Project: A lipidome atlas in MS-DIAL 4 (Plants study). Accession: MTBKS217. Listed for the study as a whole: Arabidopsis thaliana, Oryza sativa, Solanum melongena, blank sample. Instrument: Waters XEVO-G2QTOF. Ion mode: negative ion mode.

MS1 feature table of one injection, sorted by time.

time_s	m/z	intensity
753	123.057	4.0e2
753	136.053	3.6e2
754	144.881	4.2e2
754	224.899	2.9e2
754	697.478	3.2e2
754	112.986	3.2e2
754	952.511	2.8e2
754	937.518	4.5e2
754	110.038	3.4e2
754	401.928	2.5e2
755	142.884	3.3e2
755	106.039	3.6e2
755	148.053	2.5e2
755	249.975	2.5e2
756	125.036	2.5e2
757	127.051	4.1e2
757	187.944	4.0e2
757	671.464	6.9e2
757	124.049	6.4e2
757	134.034	3.5e2
757	224.903	2.8e2
757	245.950	2.7e2
757	670.463	2.5e2
757	112.998	2.5e2
758	231.931	4.4e2
758	106.041	4.1e2
758	144.881	3.3e2
758	255.826	3.0e2
758	150.065	2.6e2
759	695.466	6.2e2
759	146.966	5.5e2
759	144.925	2.6e2
759	320.715	4.1e2
760	671.474	7.4e2
760	102.931	2.5e2
760	669.448	4.2e2
760	112.997	3.0e2
761	226.895	2.8e2
761	159.975	4.7e2
761	101.934	2.8e2
762	187.942	3.5e2
762	221.846	2.8e2
762	146.964	4.8e2
762	134.897	3.5e2
762	144.882	5.1e2
762	142.882	4.2e2
762	322.712	3.1e2
762	697.479	3.1e2
762	122.035	2.8e2
763	231.932	5.2e2
763	136.049	3.8e2
763	150.070	3.1e2
764	144.879	3.9e2
764	694.448	2.7e2
764	124.050	4.9e2
764	240.872	2.4e2
765	695.469	8.0e2
765	110.040	3.1e2
765	148.053	4.3e2
765	693.445	3.3e2
765	257.817	3.2e2
766	226.901	3.2e2
766	144.921	3.1e2
766	102.933	3.4e2
766	696.463	3.2e2
767	144.886	5.0e2
767	672.467	4.8e2
767	231.932	4.2e2
767	322.714	3.0e2
767	123.056	3.4e2
767	101.934	2.8e2
767	136.051	4.1e2
767	693.451	4.0e2
768	106.041	4.8e2
768	669.454	4.2e2
768	125.036	3.6e2
768	134.032	2.5e2
768	226.898	2.5e2
768	137.009	6.0e2
768	159.978	3.4e2
768	110.037	3.0e2
768	696.478	2.6e2
769	695.461	6.5e2
769	130.043	2.9e2
769	243.956	3.2e2
769	320.714	3.0e2
769	219.846	3.1e2
770	146.966	6.2e2
770	124.053	4.5e2
770	142.885	2.7e2
770	231.936	6.6e2
770	672.474	3.5e2
770	123.058	3.4e2
770	122.034	3.0e2
770	322.717	3.7e2
770	243.897	3.3e2
770	696.483	2.8e2
771	106.042	3.8e2
771	123.056	3.3e2
771	696.467	2.6e2
